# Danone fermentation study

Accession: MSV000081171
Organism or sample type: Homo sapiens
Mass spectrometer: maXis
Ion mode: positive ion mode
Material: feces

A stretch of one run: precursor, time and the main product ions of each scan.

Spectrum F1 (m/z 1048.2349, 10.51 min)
158.9642	21,
226.9519	83,
1018.1760	14,
1023.7090	24,
1024.2173	21,
1024.7054	23,
1044.2185	33,
1044.7220	36,
1045.2601	33,
1045.7833	38,
1046.2594	21,
1046.6046	29,
1046.7086	473,
1048.2319	1000

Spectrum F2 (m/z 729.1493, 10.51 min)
158.9628	32,
226.9521	156,
320.8648	38,
430.9128	38,
561.3513	33,
685.3190	38,
685.3784	42,
685.4359	770,
686.4392	317,
687.4351	81,
704.4669	36,
705.4738	152,
705.7996	170,
706.1497	1000,
706.4858	801,
706.8211	677,
707.1546	220,
707.4817	128,
707.6827	30,
707.8135	38,
725.4908	92,
725.8242	54,
726.1614	34,
727.3889	31,
727.4699	333,
727.5831	33

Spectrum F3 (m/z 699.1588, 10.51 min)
81.0347	96,
101.0781	78,
158.9672	401,
186.1269	85,
226.9510	1000,
247.8269	99,
252.1631	78,
267.1790	155,
294.9421	108,
306.2087	82,
311.3016	78,
362.9330	197,
363.9103	105,
380.2335	92,
389.2597	82,
400.2592	83,
410.2666	83,
430.9122	458,
438.2944	75,
438.7877	146,
467.3136	83,
498.8992	273,
505.3413	144,
525.3444	167,
559.5231	108,
564.3766	108,
621.4222	131,
680.9675	78,
681.1172	108,
695.4729	126,
695.7967	131,
696.1395	215,
696.4722	421,
696.6354	98,
696.7963	96,
697.4799	155

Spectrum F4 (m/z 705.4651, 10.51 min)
90.9757	52,
158.9651	191,
163.0005	52,
226.9511	585,
227.9603	49,
247.8371	57,
267.1818	44,
362.9246	202,
365.1349	181,
389.2619	77,
430.9149	394,
447.2909	59,
467.3102	55,
498.9021	88,
505.3295	56,
686.7925	73,
705.4697	1000

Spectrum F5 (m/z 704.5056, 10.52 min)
158.9641	292,
175.1327	76,
213.1141	70,
226.9518	1000,
316.2075	90,
362.9269	313,
365.1401	255,
430.9140	619,
467.3161	87,
487.3237	97,
498.8943	142,
505.3326	80,
679.4641	72

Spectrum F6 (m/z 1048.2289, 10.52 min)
226.9514	42,
360.2578	10,
362.9276	21,
364.9289	11,
430.9252	20,
696.0615	10,
853.5999	9,
953.8705	10,
1017.6807	10,
1023.6903	13,
1024.2107	21,
1024.6936	27,
1043.8136	9,
1043.9816	10,
1044.2228	17,
1044.6644	10,
1044.7256	23,
1045.2552	27,
1045.7443	35,
1046.2627	15,
1046.7019	289,
1048.2299	1000

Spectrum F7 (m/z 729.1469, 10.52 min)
158.9643	40,
226.9478	84,
320.8633	39,
337.0999	34,
490.8706	34,
685.4325	499,
686.4396	466,
687.4390	60,
705.4674	81,
705.8075	163,
706.1479	814,
706.4826	1000,
706.7442	39,
706.8214	500,
707.1583	224,
707.4902	137,
707.8199	46,
709.7324	42,
710.4811	56,
725.4792	39,
725.8271	62,
727.4714	254

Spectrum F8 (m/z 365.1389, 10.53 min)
90.9768	128,
129.9867	8,
158.9643	121,
159.9708	20,
162.9982	15,
200.7995	9,
226.9511	148,
227.9574	15,
228.9453	5,
243.0978	14,
257.8680	5,
287.7258	8,
298.9919	5,
357.8474	6,
363.1486	9,
363.2026	8,
363.2437	18,
365.1359	1000

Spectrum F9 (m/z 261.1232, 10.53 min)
90.9770	1000,
126.8974	367,
179.1052	347,
207.1175	408,
220.1806	571

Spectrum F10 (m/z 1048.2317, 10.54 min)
87.0425	20,
226.9497	38,
287.1669	8,
337.0999	15,
420.8906	8,
430.9203	12,
434.9525	9,
439.2089	10,
447.2897	9,
624.8492	10,
626.9630	8,
796.5656	9,
849.8566	11,
850.5709	9,
911.6184	15,
944.3667	8,
983.7666	9,
1017.6833	8,
1018.6863	11,
1023.7193	9,
1024.1873	16,
1025.1885	10,
1044.2294	11,
1044.7231	26,
1044.8042	9,
1045.1339	13,
1045.2412	28,
1045.7488	31,
1046.2421	18,
1046.3584	8,
1046.4945	8,
1046.7031	259,
1048.2306	1000

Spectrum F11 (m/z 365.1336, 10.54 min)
90.9767	153,
93.9845	9,
140.0547	9,
158.8930	10,
158.9630	140,
163.0809	9,
181.0073	6,
226.9510	208,
231.1035	8,
297.1269	8,
298.1470	7,
339.1417	6,
363.2366	8,
365.1365	1000

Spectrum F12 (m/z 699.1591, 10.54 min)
81.0320	189,
90.9787	104,
101.0988	67,
117.0904	91,
158.9621	379,
186.1242	186,
215.1379	66,
226.9499	1000,
247.8245	87,
267.8452	81,
313.1974	75,
331.2071	72,
337.1011	83,
362.9297	134,
363.9192	64,
380.2451	145,
380.7523	68,
389.2584	107,
409.2736	71,
409.7646	90,
430.9148	573,
438.2942	71,
438.7932	81,
467.3111	114,
468.3125	71,
496.3363	107,
525.3501	165,
525.8605	81,
554.3719	170,
559.5127	68,
679.4576	128,
680.7030	87,
695.2248	90,
696.1362	164,
696.4741	169,
696.8026	201

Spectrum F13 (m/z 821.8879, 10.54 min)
172.9850	63,
218.9116	52,
226.9518	320,
252.9830	57,
270.9793	52,
312.9739	49,
324.9945	70,
343.0007	51,
362.9288	62,
430.8404	79,
507.2587	52,
515.8860	68,
534.4382	62,
583.8680	52,
614.8685	51,
685.4394	111,
686.4364	76,
702.8712	51,
706.1579	62,
706.4902	79,
763.8192	51,
769.1731	51,
785.5220	93,
786.5330	55,
791.5815	54,
802.2158	74,
802.5292	106,
802.8831	163,
803.2281	290,
803.5600	169,
803.8830	92,
806.8801	89,
818.5387	52,
819.8716	90,
820.2422	52,
821.8873	1000

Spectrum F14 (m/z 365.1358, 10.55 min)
90.9767	155,
158.9642	121,
162.9977	7,
226.9195	11,
226.9518	203,
227.9554	14,
243.0959	12,
363.2391	10,
365.1362	1000

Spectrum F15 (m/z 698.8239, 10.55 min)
99.0806	108,
115.0751	75,
117.0930	92,
158.9633	402,
186.1236	89,
226.9499	1000,
227.9585	72,
247.8301	142,
267.1752	260,
337.1094	89,
350.7262	83,
362.9262	120,
380.2443	86,
389.2529	129,
409.2667	233,
430.9146	543,
438.2891	170,
438.7964	78,
495.3258	109,
496.3279	75,
496.8304	86,
498.8932	111,
525.8508	115,
545.3679	142,
554.3728	86,
555.3958	100,
559.5109	139,
566.9191	96,
583.8766	72,
680.9832	87,
695.2250	183,
695.4784	97,
696.1360	80,
696.4669	109,
696.6837	81,
696.8027	114

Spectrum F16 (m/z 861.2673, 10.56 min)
186.9857	48,
201.0753	45,
203.0263	50,
224.9943	41,
226.9500	153,
381.9958	45,
410.8576	45,
422.8835	53,
447.1217	45,
458.2974	48,
468.3094	42,
488.1057	46,
559.5244	94,
559.8615	49,
583.8937	44,
662.4542	53,
706.4954	68,
707.7535	42,
802.8762	105,
803.5801	44,
816.4970	68,
817.5660	42,
821.5566	55,
831.9875	53,
837.2384	44,
837.9152	44,
842.2528	60,
852.4168	44,
856.3465	49,
857.6666	50,
858.4476	42,
858.5660	65,
858.6767	113,
859.6083	97,
859.7169	97,
861.2650	1000

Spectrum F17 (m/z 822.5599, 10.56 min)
158.9608	140,
176.0678	98,
184.8851	111,
213.1124	101,
216.9175	117,
226.9522	658,
313.1948	127,
362.9218	197,
430.8941	114,
447.9175	142,
516.9780	98,
555.0372	104,
685.4403	223,
706.4827	331,
707.1340	174,
762.5201	168,
769.7505	101,
786.0328	124,
787.5397	101,
800.9571	93,
802.8819	396,
803.2037	430,
803.5564	500,
806.3473	130,
806.4553	114,
806.5386	104,
807.2225	140,
810.9813	96,
812.7344	96,
819.5585	163,
819.5929	111,
820.5496	179,
820.5833	231,
820.8968	142,
821.0551	275,
822.5593	1000

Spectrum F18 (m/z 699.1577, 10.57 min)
99.0784	204,
117.0892	172,
158.9626	454,
186.1266	188,
226.9510	1000,
233.1754	237,
244.1653	193,
247.8323	196,
267.1756	213,
286.8325	99,
294.9411	103,
306.2071	172,
362.9270	188,
363.9139	129,
371.2344	202,
380.2536	198,
389.2539	268,
408.2577	112,
409.2712	187,
430.9171	716,
438.2894	401,
438.7907	105,
447.3000	144,
467.3086	114,
496.8279	109,
498.9032	178,
525.3508	229,
545.3693	123,
554.8654	99,
561.3679	105,
563.3834	155,
566.8885	125,
681.2160	103,
695.7314	141,
696.2188	114,
696.8024	103

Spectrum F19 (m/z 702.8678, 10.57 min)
81.0319	179,
87.0430	130,
99.0806	130,
158.9649	275,
226.9498	1000,
305.8750	154,
306.2079	215,
362.9196	251,
365.1361	134,
380.7481	129,
389.2537	195,
409.7745	168,
430.9116	715,
438.7890	206,
447.2920	171,
467.3007	171,
467.8050	138,
496.3394	168,
498.8992	281,
505.3371	148,
524.3444	148,
525.3484	237,
554.3628	177,
554.8817	138,
563.3794	212,
566.8875	179,
621.4172	153,
679.4567	162,
698.9638	254,
699.4686	161

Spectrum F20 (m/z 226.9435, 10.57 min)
90.9769	1000,
158.9644	317

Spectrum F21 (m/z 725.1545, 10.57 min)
90.9781	30,
158.9631	40,
226.9551	70,
337.1024	32,
420.8789	39,
685.4366	737,
686.4329	284,
687.4344	53,
702.6012	36,
705.4583	35,
705.7980	75,
706.1532	902,
706.4836	1000,
706.5724	55,
706.8175	690,
707.1591	194,
707.4963	45,
723.5098	36,
723.5930	31,
725.1550	198

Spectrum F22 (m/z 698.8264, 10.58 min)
81.0305	139,
90.9796	90,
99.0811	102,
101.0958	197,
115.0748	112,
117.0906	182,
158.9647	417,
175.1330	109,
186.1196	123,
215.1439	118,
226.9509	1000,
247.8259	125,
267.1781	266,
286.8626	132,
294.9419	135,
306.2117	102,
325.2199	91,
342.2196	107,
362.9258	379,
409.2641	100,
430.9128	544,
438.2925	149,
438.7949	118,
447.2974	193,
467.3125	187,
467.8113	88,
496.3301	212,
496.8302	94,
498.9052	258,
566.8984	111,
583.8912	93,
680.9719	93,
695.4799	163,
695.9874	145,
696.4698	234,
696.8165	89

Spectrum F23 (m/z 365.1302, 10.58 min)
90.9763	712,
91.9797	37,
105.0334	37,
158.9647	1000,
159.9676	88,
162.0334	58,
162.9946	62,
183.1892	44,
226.9012	62,
226.9545	907,
227.9543	49,
228.9625	42,
230.9896	60,
243.0462	64,
298.9705	51,
322.6725	49,
348.1356	42,
362.2482	57,
363.1788	51,
363.2216	39,
363.2507	53

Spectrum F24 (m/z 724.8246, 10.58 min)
216.9217	74,
226.9469	102,
271.1539	31,
685.4365	533,
686.4401	260,
687.4536	36,
704.9609	45,
705.8029	34,
706.0784	70,
706.1520	793,
706.4832	1000,
706.5887	44,
706.6810	45,
706.7594	38,
706.8189	539,
707.1562	262,
707.4721	70,
721.4518	44,
721.5086	138,
722.5056	53,
723.1662	46,
724.8232	212

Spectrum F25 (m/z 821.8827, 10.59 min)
158.9646	78,
226.9548	770,
276.8878	71,
336.2011	78,
359.1425	74,
422.9074	74,
430.9153	91,
447.9061	83,
530.8784	81,
533.4313	71,
620.3986	81,
685.4320	265,
686.3572	81,
706.1515	213,
706.3877	78,
706.8120	71,
707.1602	162,
747.4921	78,
779.8612	78,
785.5549	174,
786.5311	83,
788.5698	150,
802.8915	358,
803.2260	279,
803.8945	174,
806.2164	96,
808.2396	76,
815.0594	78,
817.7440	101,
818.4900	88,
818.7351	81,
819.0269	108,
819.8898	145,
820.2321	184,
821.8865	1000

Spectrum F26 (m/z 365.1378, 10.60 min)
90.9764	167,
108.9862	7,
158.9631	152,
226.9520	204,
227.9540	15,
243.1024	11,
362.2346	9,
363.2469	12,
365.1353	1000

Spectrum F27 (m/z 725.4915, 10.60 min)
90.9764	36,
158.9639	32,
226.9499	34,
685.4364	696,
686.4421	240,
687.4478	106,
700.9335	32,
705.8221	63,
706.1523	957,
706.3580	38,
706.4857	1000,
706.7465	52,
706.8248	530,
707.1492	341,
707.4915	122,
709.8114	37,
723.5115	30,
725.4930	421

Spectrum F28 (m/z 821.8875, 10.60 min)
226.9511	455,
227.9585	66,
236.0509	66,
247.1475	70,
256.1642	110,
298.9653	87,
306.9062	108,
327.1788	66,
362.9246	303,
365.3611	66,
430.9073	75,
535.0031	68,
553.0236	70,
685.4321	92,
706.2002	87,
706.4467	70,
741.5268	68,
764.5393	75,
785.5222	132,
786.0281	193,
798.5220	73,
799.3516	66,
802.2159	89,
802.5717	75,
802.8418	66,
802.8972	148,
803.2227	423,
803.5599	193,
806.8441	66,
818.6908	113,
819.5665	153,
819.9243	108,
820.2729	106,
821.8829	1000

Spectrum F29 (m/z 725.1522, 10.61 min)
226.9500	121,
420.8896	34,
488.8718	39,
685.4410	728,
686.4424	255,
687.4418	43,
704.4489	44,
705.4653	47,
705.7900	38,
706.1552	1000,
706.4862	906,
706.8209	609,
707.1579	325,
707.4863	71,
721.5112	60,
722.5019	59,
723.1641	30,
723.5156	35,
725.1520	567

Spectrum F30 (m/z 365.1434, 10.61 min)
90.9768	988,
120.9938	33,
158.9226	31,
158.9632	721,
203.0611	35,
226.9509	1000,
227.9582	41,
243.0993	129,
245.9392	30,
252.8759	33,
297.0278	30,
307.1875	30,
316.9560	36,
328.7247	39,
363.1639	51

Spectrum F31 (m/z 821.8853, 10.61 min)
158.9735	66,
174.9560	108,
197.1103	62,
226.9486	336,
227.0257	64,
243.9446	82,
257.8320	71,
298.9673	96,
309.9883	59,
362.9272	121,
365.7399	66,
706.5234	92,
706.8181	82,
707.1531	64,
749.6608	57,
761.8224	64,
785.5120	62,
802.8746	108,
802.9420	81,
803.2325	217,
803.5498	195,
803.8823	106,
804.2134	84,
814.5121	59,
818.2353	59,
818.8857	61,
819.5608	61,
819.6744	74,
820.1693	62,
820.2319	67,
821.8879	1000

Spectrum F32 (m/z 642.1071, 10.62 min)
81.0290	75,
87.0454	64,
90.9762	110,
158.9630	94,
226.9606	116,
227.9573	66,
230.9871	110,
243.8941	72,
247.1140	88,
264.0515	116,
271.9583	75,
283.2640	116,
298.9694	108,
299.1657	94,
301.2158	110,
311.2880	69,
325.2288	88,
326.1617	102,
357.3686	91,
389.1345	72,
437.2335	69,
507.9340	91,
516.8474	66,
528.9113	88,
565.8810	80,
583.8463	77,
612.3853	72,
625.0952	91,
638.6008	66,
639.3444	77,
639.4132	144,
639.6168	193,
640.2476	88,
640.4203	1000,
640.5974	191,
642.1032	500

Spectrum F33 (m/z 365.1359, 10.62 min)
90.9771	161,
158.9396	14,
158.9640	128,
163.0008	7,
184.8876	8,
206.8633	7,
226.9511	141,
227.9611	6,
228.9560	7,
228.9879	5,
243.0930	11,
244.9703	5,
299.9142	7,
363.2496	6,
365.1357	1000

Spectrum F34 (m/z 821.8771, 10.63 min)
156.1324	56,
158.9655	155,
187.0397	70,
226.9520	418,
243.9386	79,
284.9106	62,
306.0044	65,
313.1855	63,
362.9314	63,
379.9093	69,
430.9109	72,
471.3489	65,
478.8551	56,
677.4318	56,
685.4367	121,
706.1563	98,
706.4896	211,
706.8121	167,
715.8245	67,
742.9673	69,
745.2433	58,
785.5217	76,
786.5598	84,
787.5618	65,
788.1162	65,
802.2001	97,
802.8915	256,
803.2186	223,
803.5455	81,
803.8958	151,
806.4596	63,
817.5408	105,
818.7104	86,
819.5374	69,
820.2261	181,
821.8838	1000

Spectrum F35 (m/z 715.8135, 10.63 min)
90.9752	78,
115.0758	81,
158.9646	158,
203.1375	89,
226.9537	533,
238.9401	98,
242.8970	81,
308.9557	78,
317.1836	84,
319.2066	86,
350.2241	75,
353.9002	84,
379.7443	75,
430.9500	89,
447.2898	78,
498.8983	118,
515.8878	112,
553.8658	95,
617.3813	78,
647.5657	98,
653.7854	81,
661.4479	135,
700.7919	78,
709.9195	78,
712.1712	95,
712.2250	84,
712.4831	427,
712.5462	104,
712.9567	112,
713.4507	121,
713.6391	89,
713.9705	107,
714.2578	75,
715.8156	1000

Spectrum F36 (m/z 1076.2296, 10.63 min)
158.9646	67,
195.1591	56,
217.0422	52,
226.1549	54,
226.9509	1000,
227.9720	78,
270.9746	76,
294.9285	74,
362.9237	260,
392.8335	56,
398.8342	56,
420.8794	58,
430.9190	169,
431.9149	80,
438.7750	59,
456.1977	50,
498.9109	89,
566.8911	73,
634.8777	59,
681.8728	91,
702.8680	58,
770.8569	86,
832.8599	63,
838.8561	50,
906.8217	78,
906.9080	73,
941.8534	71,
1027.1747	65,
1029.7384	58,
1035.3779	63,
1047.1974	82,
1047.7255	273,
1048.2397	247,
1048.7588	132,
1052.6953	71,
1076.2321	920

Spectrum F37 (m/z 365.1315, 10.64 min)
90.9766	171,
92.9824	7,
135.0041	6,
158.9635	143,
226.9511	184,
227.9559	15,
228.9506	8,
243.0774	6,
243.0998	11,
301.1836	10,
305.1601	6,
362.2510	6,
363.2111	9,
363.2348	13,
363.3173	7,
365.1352	1000

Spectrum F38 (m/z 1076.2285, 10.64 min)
158.9596	167,
198.0873	53,
226.9522	652,
243.9435	57,
337.1085	80,
362.9262	252,
365.1274	122,
401.1754	64,
420.8923	69,
430.9116	216,
476.1054	62,
488.8694	67,
498.9008	62,
538.0674	62,
634.8810	64,
702.8627	73,
706.2024	57,
738.1036	57,
763.9933	67,
770.8533	78,
771.8882	59,
838.8338	99,
861.2649	55,
936.1361	55,
971.9757	57,
1008.7426	55,
1047.2006	59,
1047.7174	183,
1048.2277	298,
1048.7161	121,
1052.7560	90,
1053.2223	66,
1053.6781	57,
1056.9142	62,
1074.2468	59,
1076.2230	1000

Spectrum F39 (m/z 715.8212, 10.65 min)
160.9728	77,
203.1268	96,
226.9514	389,
242.9359	83,
243.0308	68,
276.8449	108,
277.1751	64,
279.2019	96,
313.1959	64,
317.2094	94,
336.9299	91,
376.0310	68,
379.9092	79,
399.1197	68,
403.2513	60,
430.9182	185,
447.9120	136,
567.0896	60,
610.3925	66,
618.4092	68,
647.4959	62,
648.4395	62,
680.7130	91,
705.8702	108,
712.1550	96,
712.4589	183,
712.5830	76,
712.6724	115,
712.9567	72,
713.4542	76,
713.5649	83,
713.7605	74,
713.8261	81,
713.9801	145,
714.1582	91,
715.8169	1000

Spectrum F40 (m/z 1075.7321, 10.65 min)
90.9789	92,
158.9659	85,
226.9498	539,
230.0956	48,
253.0768	52,
302.2692	60,
362.8981	52,
362.9326	115,
363.0818	53,
396.1747	50,
412.9756	48,
430.9157	238,
434.9435	53,
447.9034	108,
462.9455	55,
470.3591	53,
498.8911	103,
510.9701	48,
566.8444	90,
566.9032	63,
573.8441	55,
634.8939	62,
702.8657	57,
770.8259	68,
770.8682	68,
838.8392	70,
906.8154	50,
908.8178	48,
936.8542	65,
1047.2089	77,
1047.5472	57,
1047.7179	67,
1048.2352	131,
1052.7289	70,
1073.7589	121,
1075.7273	1000
